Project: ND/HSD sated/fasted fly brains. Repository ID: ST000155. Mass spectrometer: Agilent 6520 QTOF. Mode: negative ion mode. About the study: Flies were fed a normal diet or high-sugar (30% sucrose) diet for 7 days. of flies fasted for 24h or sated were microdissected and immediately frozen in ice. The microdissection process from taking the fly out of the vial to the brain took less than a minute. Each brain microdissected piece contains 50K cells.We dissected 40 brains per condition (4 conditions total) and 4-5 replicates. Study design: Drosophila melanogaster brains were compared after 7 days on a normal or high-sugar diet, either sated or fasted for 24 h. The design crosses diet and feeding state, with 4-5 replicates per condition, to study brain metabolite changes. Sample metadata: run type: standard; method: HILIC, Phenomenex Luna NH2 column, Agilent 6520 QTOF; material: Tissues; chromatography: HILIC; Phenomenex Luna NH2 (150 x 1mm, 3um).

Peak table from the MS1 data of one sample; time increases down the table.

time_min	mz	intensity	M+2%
11.12	178.969	5.1e2	-
11.13	174.059	6.2e2	-
11.15	233.043	8.1e2	-
11.15	268.899	4.9e2	-
11.17	227.203	5.7e2	-
11.18	161.013	8.1e2	-
11.18	138.941	6.9e2	-
11.20	293.887	6.5e2	-
11.20	209.068	5.5e2	-
11.22	958.971	6.8e2	-
11.23	261.056	7.9e2	-
11.23	235.181	7.6e2	-
11.23	327.014	6.9e2	-
11.25	370.867	1.1e3	-
11.25	227.200	6.9e2	-
11.25	61.989	6.8e2	-
11.25	156.985	5.9e2	-
11.25	402.994	5.5e2	-
11.25	139.006	4.9e2	-
11.28	341.027	5.8e2	-
11.28	605.994	5.7e2	-
11.28	275.105	5.4e2	-
11.30	339.033	8.4e2	-
11.30	958.976	6.1e2	-
11.30	122.969	5.7e2	-
11.30	274.053	5.0e2	-
11.32	254.961	5.2e2	-
11.33	258.918	6.1e2	-
11.35	120.039	8.7e2	-
11.35	807.989	6.8e2	-
11.35	794.010	6.4e2	-
11.35	1016.986	5.8e2	-
11.35	780.024	5.2e2	-
11.35	110.977	5.2e2	-
11.38	1031.985	7.3e2	-
11.38	881.027	6.9e2	-
11.38	235.181	6.7e2	-
11.38	388.814	4.9e2	-
11.40	214.918	7.7e2	-
11.40	196.906	6.4e2	-
